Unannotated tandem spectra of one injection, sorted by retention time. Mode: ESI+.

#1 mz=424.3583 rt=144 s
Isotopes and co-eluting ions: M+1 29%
data = [(424.3607, 999), (398.3543, 270), (269.1808, 108), (245.2285, 108), (219.2158, 108), (151.1159, 108), (144.1089, 108), (119.0901, 108), (85.0317, 721), (83.0874, 108), (72.8873, 54), (69.0704, 54), (60.0828, 216), (57.0077, 54)]

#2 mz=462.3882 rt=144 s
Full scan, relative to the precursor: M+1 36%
data = [(462.3837, 999), (429.1102, 83), (424.3578, 125), (341.0356, 209), (189.0802, 42), (186.0871, 42), (184.0739, 562), (166.0650, 42), (138.0449, 42), (125.0098, 83), (86.0977, 231), (85.0278, 125), (63.9707, 42), (60.0817, 83)]

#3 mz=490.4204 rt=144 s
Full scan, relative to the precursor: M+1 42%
data = [(462.3928, 999), (312.2148, 250), (308.3677, 250), (306.1408, 250), (239.1768, 250), (184.0777, 999), (144.1899, 250), (138.1390, 250), (136.0656, 250), (125.0098, 250), (98.9582, 250), (88.0780, 250), (86.0990, 500), (81.0693, 250)]

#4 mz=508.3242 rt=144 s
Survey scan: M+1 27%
data = [(490.4079, 491), (448.5454, 197), (367.2941, 999), (339.2964, 197), (188.0265, 197), (174.9889, 98), (170.0677, 98), (141.8604, 98), (119.0441, 98), (104.1096, 98), (95.1221, 98), (76.9671, 98), (72.0821, 197), (44.0496, 98)]

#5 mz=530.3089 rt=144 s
data = [(409.3147, 168), (408.3088, 177), (389.2848, 144), (367.3076, 57), (341.3108, 115), (340.2964, 57), (330.2939, 57), (322.8779, 57), (123.0798, 144), (122.0747, 999), (105.0725, 57), (103.0369, 57)]

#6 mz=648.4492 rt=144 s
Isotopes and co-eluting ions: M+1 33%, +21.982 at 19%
data = [(648.4448, 632), (594.8221, 69), (409.3119, 69), (341.3212, 69), (204.9607, 34), (197.8506, 34), (184.0796, 999), (176.8996, 34), (125.0050, 34), (122.0685, 69), (121.9319, 34), (104.1067, 34), (103.0354, 34), (60.0861, 34)]

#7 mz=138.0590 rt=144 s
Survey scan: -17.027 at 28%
data = [(96.0468, 999), (94.0396, 400), (82.0453, 200), (78.9874, 200), (78.0534, 200), (77.0460, 200), (69.0295, 200), (68.0580, 200), (67.0335, 400), (54.0164, 200), (47.9092, 200), (47.0243, 200), (43.9154, 400), (43.0204, 200)]

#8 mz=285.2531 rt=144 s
data = [(268.1811, 666), (240.0709, 666), (210.1926, 666), (152.0415, 666), (137.0642, 999), (136.0656, 666), (91.0559, 333), (85.1043, 333), (81.0719, 333), (79.0574, 333), (71.0667, 333), (69.0728, 666), (57.0703, 333), (41.0389, 333)]

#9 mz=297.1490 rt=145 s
data = [(297.1490, 999), (238.1108, 999), (178.1317, 999), (144.0499, 999), (140.0717, 999), (124.0844, 999), (123.0861, 999), (122.0747, 999), (117.0424, 500), (115.0259, 500), (93.0704, 500), (81.0466, 500), (59.9032, 500), (41.9832, 500)]

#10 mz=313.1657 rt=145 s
data = [(270.1247, 74), (265.1242, 74), (180.9356, 37), (159.0858, 37), (154.0479, 37), (149.0293, 37), (136.0673, 111), (122.0793, 37), (120.0845, 999), (108.1283, 37), (106.0037, 37), (103.0597, 37), (93.0650, 37), (91.0559, 74)]

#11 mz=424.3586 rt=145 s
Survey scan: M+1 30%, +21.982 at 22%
data = [(424.3607, 999), (144.1055, 135), (121.0969, 45), (120.0875, 45), (119.0870, 45), (109.1096, 90), (104.1153, 45), (95.0865, 45), (91.0612, 45), (85.0330, 961), (83.0887, 90), (69.0716, 90), (60.0807, 181), (57.0714, 45)]

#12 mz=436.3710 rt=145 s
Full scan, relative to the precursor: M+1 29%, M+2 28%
data = [(436.3693, 999), (424.3578, 400), (184.0796, 320), (142.1719, 80), (137.1102, 80), (126.9563, 80), (125.0019, 240), (108.0917, 80), (104.0536, 80), (86.1003, 160), (85.0278, 80), (80.9530, 80), (71.0750, 80), (60.0796, 80)]

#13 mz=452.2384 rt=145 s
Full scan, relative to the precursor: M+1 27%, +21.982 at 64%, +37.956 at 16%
data = [(436.3839, 44), (280.2846, 44), (279.1798, 183), (233.1684, 67), (174.0606, 44), (146.0675, 44), (136.0623, 44), (132.1080, 67), (120.0829, 999), (104.0565, 44), (97.1006, 44), (86.0990, 44), (85.0330, 44)]

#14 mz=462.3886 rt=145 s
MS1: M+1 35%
data = [(462.3867, 999), (403.1454, 76), (341.0434, 114), (184.0796, 820), (166.0704, 76), (157.0856, 38), (149.0275, 38), (147.0645, 76), (146.0709, 38), (125.0003, 114), (120.0875, 76), (86.0964, 189), (73.0482, 76), (60.0774, 38)]

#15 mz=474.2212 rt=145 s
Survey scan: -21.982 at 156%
data = [(474.2232, 846), (462.3837, 433), (361.1281, 999), (343.1255, 143), (315.1219, 71), (286.2760, 71), (285.2497, 214), (242.1221, 71), (229.0557, 71), (219.2158, 71), (215.1606, 71), (184.0777, 357), (149.0721, 71), (98.9749, 71)]

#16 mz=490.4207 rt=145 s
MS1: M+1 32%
data = [(490.4203, 999), (292.3163, 53), (240.7813, 53), (227.1857, 53), (207.0120, 53), (192.9356, 53), (184.0910, 53), (175.0149, 53), (174.0291, 53), (136.0361, 53), (126.8344, 53), (125.0035, 212), (86.0951, 106), (58.0073, 53)]

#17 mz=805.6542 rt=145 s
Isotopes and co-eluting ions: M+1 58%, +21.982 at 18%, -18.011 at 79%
data = [(738.8544, 38), (729.6463, 38), (673.4679, 76), (490.4235, 114), (441.0142, 38), (342.7325, 38), (321.1328, 38), (278.0562, 38), (233.1277, 38), (216.0975, 38), (192.8478, 38), (184.0777, 999), (175.9625, 38), (93.9770, 38)]

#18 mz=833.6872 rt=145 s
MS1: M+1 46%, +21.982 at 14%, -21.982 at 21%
data = [(833.6885, 882), (815.6527, 55), (805.6813, 109), (184.0796, 999)]

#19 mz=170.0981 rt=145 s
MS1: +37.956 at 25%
data = [(143.0681, 103), (134.0665, 50), (111.0589, 33), (110.0762, 999), (97.0313, 33), (93.0460, 205), (85.9803, 33), (83.0630, 410), (82.0530, 50), (81.0541, 66), (66.0362, 33), (65.0395, 33), (57.0692, 33), (56.0525, 50)]

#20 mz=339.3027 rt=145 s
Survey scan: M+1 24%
data = [(339.2989, 749), (258.0959, 500), (120.0875, 749), (110.0747, 999), (109.0758, 250), (104.0593, 250), (97.0424, 250), (95.0878, 749), (93.0433, 500), (83.0605, 749), (81.0757, 250), (69.0727, 500), (57.0331, 250), (56.0409, 250)]

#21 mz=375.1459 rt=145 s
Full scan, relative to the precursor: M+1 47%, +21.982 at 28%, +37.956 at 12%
data = [(357.1384, 292), (339.1177, 292), (329.1939, 292), (302.1580, 292), (292.7297, 292), (243.0984, 999), (230.1118, 292), (148.9692, 585), (131.9933, 146), (97.0313, 146), (77.0411, 146), (73.0290, 146), (59.0621, 292), (45.0373, 146)]

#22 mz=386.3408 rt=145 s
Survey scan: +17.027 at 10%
data = [(327.2767, 85), (136.8339, 42), (136.0689, 170), (131.0601, 42), (130.0565, 42), (127.0782, 42), (116.1061, 42), (99.1162, 42), (87.0562, 42), (85.0278, 999), (84.0483, 42), (65.9300, 42), (60.0828, 128), (57.0342, 85)]

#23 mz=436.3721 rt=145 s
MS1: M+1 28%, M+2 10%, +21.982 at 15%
data = [(436.3780, 999), (212.1573, 34), (184.0777, 221), (166.0613, 34), (136.0705, 103), (125.0019, 172), (122.8492, 34), (97.9750, 34), (89.0819, 34), (87.0247, 34), (86.0977, 241), (85.0330, 34), (60.0839, 69), (56.0514, 34)]

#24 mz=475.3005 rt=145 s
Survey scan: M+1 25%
data = [(436.3809, 395), (339.3041, 296), (211.0390, 197), (193.0313, 197), (155.0192, 999), (137.0033, 197), (125.0019, 99), (118.0220, 99), (109.1052, 99), (98.9819, 99), (85.9061, 99), (74.0159, 197), (69.0716, 99), (67.0577, 99)]

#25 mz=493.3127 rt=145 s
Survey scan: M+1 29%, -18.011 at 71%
data = [(475.3132, 87), (339.3015, 999), (265.2707, 87), (247.2530, 87), (155.0157, 277), (153.1335, 58), (143.1505, 58), (137.0033, 87), (111.1211, 58), (97.1047, 58), (95.0919, 87)]

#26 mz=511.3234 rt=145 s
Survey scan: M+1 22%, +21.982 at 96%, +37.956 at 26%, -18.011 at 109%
data = [(475.2949, 45), (435.6942, 30), (340.3093, 30), (339.3041, 999), (265.2752, 45), (247.0718, 61), (229.0557, 45), (184.0872, 30), (155.0192, 76), (135.1181, 30), (98.9903, 30), (95.0837, 30), (85.0304, 61), (69.0727, 30)]

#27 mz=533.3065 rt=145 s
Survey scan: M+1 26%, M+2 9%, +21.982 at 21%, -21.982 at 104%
data = [(533.3098, 999), (515.3026, 98), (511.4909, 98), (459.2732, 131), (441.2473, 131), (379.2871, 65), (339.3015, 454), (269.0586, 65), (195.0123, 235), (176.9949, 98), (143.0211, 33), (109.1052, 33), (60.0806, 33), (55.0136, 33)]

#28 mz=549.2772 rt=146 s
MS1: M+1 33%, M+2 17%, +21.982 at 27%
data = [(549.2720, 624), (533.4850, 250), (533.3032, 999), (526.1581, 250), (475.2244, 250), (457.2305, 859), (291.9944, 125), (254.8235, 125), (246.7450, 125), (206.8603, 125), (195.0123, 250), (136.1049, 125), (122.0762, 125), (78.0025, 125)]

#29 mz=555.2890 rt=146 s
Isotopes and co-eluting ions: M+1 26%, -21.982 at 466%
data = [(555.2928, 999), (463.2332, 498), (294.1019, 100), (280.0658, 100), (277.1687, 100), (275.1415, 100), (260.0367, 100), (259.1107, 100), (198.9869, 199), (188.1865, 100), (187.1084, 100), (182.8860, 100), (125.1685, 100), (122.0762, 100)]

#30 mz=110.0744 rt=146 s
data = [(93.0433, 333), (83.0630, 999), (82.0568, 333), (81.0466, 333), (66.0362, 666), (56.0525, 333), (54.0360, 666), (52.0677, 285), (50.0453, 333), (46.9260, 285), (45.0401, 285), (43.0416, 285), (42.0342, 285), (40.9597, 285)]

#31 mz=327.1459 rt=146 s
data = [(254.0748, 124), (228.0932, 124), (214.0529, 186), (196.1680, 62), (175.0112, 62), (153.0761, 124), (150.1430, 62), (140.1099, 124), (138.0581, 62), (136.0672, 124), (108.9100, 62), (100.0769, 62), (98.9889, 999), (80.9782, 62)]

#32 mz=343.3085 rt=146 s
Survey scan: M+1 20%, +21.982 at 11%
data = [(240.2386, 999), (183.1826, 43)]

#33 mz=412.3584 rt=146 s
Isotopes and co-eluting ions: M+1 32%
data = [(240.2407, 814), (213.1163, 92), (144.1072, 92), (135.1214, 92), (103.8788, 46), (97.1047, 92), (95.1125, 46), (87.0431, 46), (85.0291, 999), (79.0536, 46), (71.0868, 46), (60.0861, 92), (57.0745, 46), (56.9016, 46)]

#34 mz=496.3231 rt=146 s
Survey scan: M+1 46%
data = [(452.3722, 192), (312.1626, 96), (279.1093, 192), (238.1498, 96), (237.1943, 96), (223.9184, 96), (191.8518, 96), (184.0834, 999), (156.0498, 96), (144.1004, 96), (133.0919, 96), (125.0035, 96), (85.0304, 192), (60.0905, 96)]

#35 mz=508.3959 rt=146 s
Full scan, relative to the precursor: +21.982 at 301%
data = [(508.3998, 999), (388.1127, 116), (367.2914, 116), (339.3015, 175), (184.0834, 116), (169.0155, 58), (140.9896, 58), (104.1124, 233), (101.0013, 58), (93.0704, 58), (86.0977, 116), (85.0291, 175), (79.0549, 58), (52.9588, 58)]

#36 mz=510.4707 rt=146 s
data = [(510.4711, 999), (508.4061, 134), (354.1013, 67), (349.3596, 67), (339.3093, 134), (338.2823, 134), (335.7514, 67), (278.0210, 67), (273.9167, 67), (227.1411, 134), (187.0546, 67), (184.0777, 335), (86.1068, 67), (85.0343, 134)]

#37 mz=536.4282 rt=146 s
data = [(536.4300, 591), (510.4838, 141), (503.1059, 106), (415.0582, 198), (341.0356, 141), (326.9742, 106), (281.0615, 999), (223.0675, 70), (221.0883, 70), (184.0796, 176), (147.0662, 292), (104.1124, 70), (86.0977, 70), (73.0470, 106)]

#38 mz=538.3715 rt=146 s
data = [(536.4430, 171), (505.1285, 213), (417.0591, 171), (397.3087, 85), (366.3735, 85), (343.0265, 85), (341.0278, 128), (283.0607, 442), (282.0708, 128), (281.0591, 366), (223.0738, 85), (184.0796, 999), (149.0670, 85), (147.0662, 171)]

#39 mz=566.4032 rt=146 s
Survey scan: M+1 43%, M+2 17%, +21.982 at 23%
data = [(566.4023, 500), (538.3978, 250), (430.6778, 125), (417.0533, 125), (316.0031, 125), (304.2012, 125), (302.9573, 125), (283.0488, 125), (282.0519, 125), (281.0615, 125), (218.9246, 125), (184.0834, 999), (122.1290, 125), (89.0581, 125)]

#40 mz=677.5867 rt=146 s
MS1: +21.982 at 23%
data = [(433.0172, 43), (184.0796, 999)]

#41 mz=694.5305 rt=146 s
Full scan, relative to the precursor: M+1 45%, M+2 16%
data = [(694.5242, 520), (677.5844, 209), (677.4344, 70), (634.8849, 70), (632.6737, 70), (577.2267, 70), (568.1630, 70), (553.4398, 70), (489.8353, 70), (468.3257, 139), (450.3180, 70), (433.9242, 60), (184.0796, 999), (177.1221, 70)]

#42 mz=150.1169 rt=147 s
data = [(122.0623, 270), (106.0906, 270), (94.0669, 675), (93.0623, 270), (88.0820, 405), (79.0586, 270), (77.0460, 270), (70.0644, 999), (67.0542, 539), (66.0442, 270), (65.0407, 270), (61.0146, 270), (45.0345, 405), (44.0506, 270)]

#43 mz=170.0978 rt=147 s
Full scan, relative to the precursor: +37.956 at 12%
data = [(110.0748, 999), (93.0488, 252), (83.0618, 584), (82.0555, 47), (56.0493, 68)]

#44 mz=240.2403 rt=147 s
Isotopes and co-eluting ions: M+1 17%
data = [(124.1674, 200), (123.0736, 200), (110.0762, 999), (98.9777, 799), (97.9917, 200), (95.0865, 400), (93.0447, 400), (89.0594, 200), (83.0618, 400), (82.0454, 200), (81.0453, 200), (73.0314, 200), (67.0554, 200), (57.0703, 200)]

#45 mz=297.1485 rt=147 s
data = [(238.1130, 749), (196.1425, 500), (181.1133, 500), (136.0640, 500), (132.0418, 250), (124.0907, 250), (123.0861, 749), (122.0716, 999), (121.0675, 250), (93.0745, 250), (85.0654, 250), (81.0441, 749), (73.9869, 250), (60.0415, 250)]

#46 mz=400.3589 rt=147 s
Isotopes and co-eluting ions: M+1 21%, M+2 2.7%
data = [(400.3596, 496), (341.2823, 110), (239.2464, 78), (144.1089, 39), (85.0317, 999), (60.0828, 133)]

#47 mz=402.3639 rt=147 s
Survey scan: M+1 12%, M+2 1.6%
data = [(402.3614, 266), (400.3568, 868), (343.2896, 76), (341.2771, 126), (239.2507, 101), (144.1106, 76), (109.1023, 51), (95.0838, 51), (87.0378, 76), (86.0338, 126), (85.0304, 999), (71.0869, 51), (60.0839, 101), (57.0693, 51)]

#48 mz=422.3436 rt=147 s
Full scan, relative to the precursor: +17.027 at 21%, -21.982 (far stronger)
data = [(195.0771, 500), (184.0815, 999), (179.1160, 500), (159.1178, 500), (156.0797, 500), (136.0656, 999), (135.0838, 500), (124.9988, 500), (107.9749, 500), (97.0161, 999), (95.0892, 500), (86.1042, 500), (85.0265, 999), (46.0474, 500)]

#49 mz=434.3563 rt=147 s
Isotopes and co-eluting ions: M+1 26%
data = [(434.3577, 999), (184.0777, 226), (166.0686, 24), (125.0035, 201), (104.0967, 8), (98.9833, 8), (97.1034, 16), (87.0955, 8), (86.0990, 202), (83.0912, 8), (71.0726, 24), (69.0739, 8), (60.0818, 39), (51.9430, 8)]

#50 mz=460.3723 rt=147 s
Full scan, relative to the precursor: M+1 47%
data = [(460.3673, 269), (434.3636, 999), (375.1846, 162), (206.8644, 54), (186.0757, 54), (184.0796, 162), (166.0650, 54), (161.1737, 54), (134.0356, 54), (125.0035, 162), (122.0763, 54), (115.0757, 54), (86.0964, 162), (60.0861, 54)]

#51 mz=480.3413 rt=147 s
data = [(480.3362, 999), (460.3703, 295), (339.2706, 739), (308.3012, 295), (184.0777, 295), (136.0656, 148), (109.1096, 148), (86.0977, 295), (85.0343, 148), (82.9491, 148), (72.0809, 295), (69.0669, 148), (68.0453, 148), (60.0818, 148)]

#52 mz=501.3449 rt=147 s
data = [(484.3053, 64), (480.3239, 64), (445.2388, 64), (380.2704, 186), (339.2628, 64), (193.2208, 32), (189.9199, 32), (136.8717, 32), (136.0673, 64), (122.0747, 999), (118.8571, 32), (113.0405, 32), (95.0838, 32), (81.0466, 32)]

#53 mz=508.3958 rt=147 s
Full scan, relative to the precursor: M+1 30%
data = [(508.3968, 999), (367.3022, 74), (240.1167, 147), (184.0777, 110), (181.0301, 37), (136.0656, 74), (125.0035, 74), (122.0763, 147), (114.8948, 37), (104.1096, 349), (86.1003, 74), (78.9749, 37), (69.0517, 37), (56.0409, 37)]

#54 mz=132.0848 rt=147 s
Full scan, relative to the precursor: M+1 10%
data = [(130.0661, 500), (86.0090, 500), (79.0511, 250), (77.0436, 500), (69.0120, 500), (68.0569, 250), (62.9318, 999), (58.9984, 250), (55.0219, 250), (51.0254, 250), (44.0515, 250), (43.9089, 250), (43.0554, 500), (41.0416, 250)]

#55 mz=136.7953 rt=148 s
data = [(120.0414, 999), (119.0380, 77), (110.0571, 39), (95.0468, 70), (93.0298, 121), (92.0267, 43), (68.0348, 31), (67.0301, 45)]

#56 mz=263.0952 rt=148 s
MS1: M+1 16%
data = [(176.0595, 127), (174.0439, 887), (173.0331, 83), (158.0877, 293), (137.0675, 104), (136.0640, 120), (132.0127, 999), (130.0661, 165), (120.0414, 308), (118.0694, 133), (100.0249, 104), (93.0325, 83), (86.0090, 659), (58.9974, 63)]

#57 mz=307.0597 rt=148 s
data = [(148.9761, 41), (136.0656, 999), (132.0854, 83), (86.0064, 62), (78.9587, 41), (62.9831, 41)]

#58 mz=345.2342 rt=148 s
data = [(328.1978, 90), (282.1984, 90), (265.1632, 90), (242.2556, 135), (240.2517, 90), (224.2151, 135), (210.0908, 340), (136.0640, 999), (110.0217, 90), (97.0148, 90), (93.9756, 45), (93.0732, 45), (85.0758, 45), (74.0365, 45)]

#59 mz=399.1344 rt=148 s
data = [(340.2653, 89), (339.2757, 41), (270.1871, 41), (238.2345, 41), (237.2312, 41), (140.1183, 41), (136.0640, 55), (86.0325, 253), (85.0317, 999), (60.0828, 187)]

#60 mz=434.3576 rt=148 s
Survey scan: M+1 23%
data = [(434.3577, 999), (399.3479, 48), (184.0796, 175), (166.0722, 12), (125.0019, 180), (98.9903, 12), (86.0990, 256), (83.0887, 12), (71.0738, 18), (60.0807, 58), (57.0714, 12)]

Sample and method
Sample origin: Homo sapiens
Mass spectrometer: ABI Sciex 6600 TripleTOF
Preparation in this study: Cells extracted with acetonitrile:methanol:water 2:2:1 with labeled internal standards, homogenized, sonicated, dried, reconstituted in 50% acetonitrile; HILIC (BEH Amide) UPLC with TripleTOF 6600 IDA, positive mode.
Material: breast cancer cells
Genotype: YEATS7 knockdown
Strain: MCF-7
Run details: chromatography: Reversed phase; ACQUITY UPLC BEH Amide (100 x 2.1mm,1.7um); sample source: MCF-7 cell
Title: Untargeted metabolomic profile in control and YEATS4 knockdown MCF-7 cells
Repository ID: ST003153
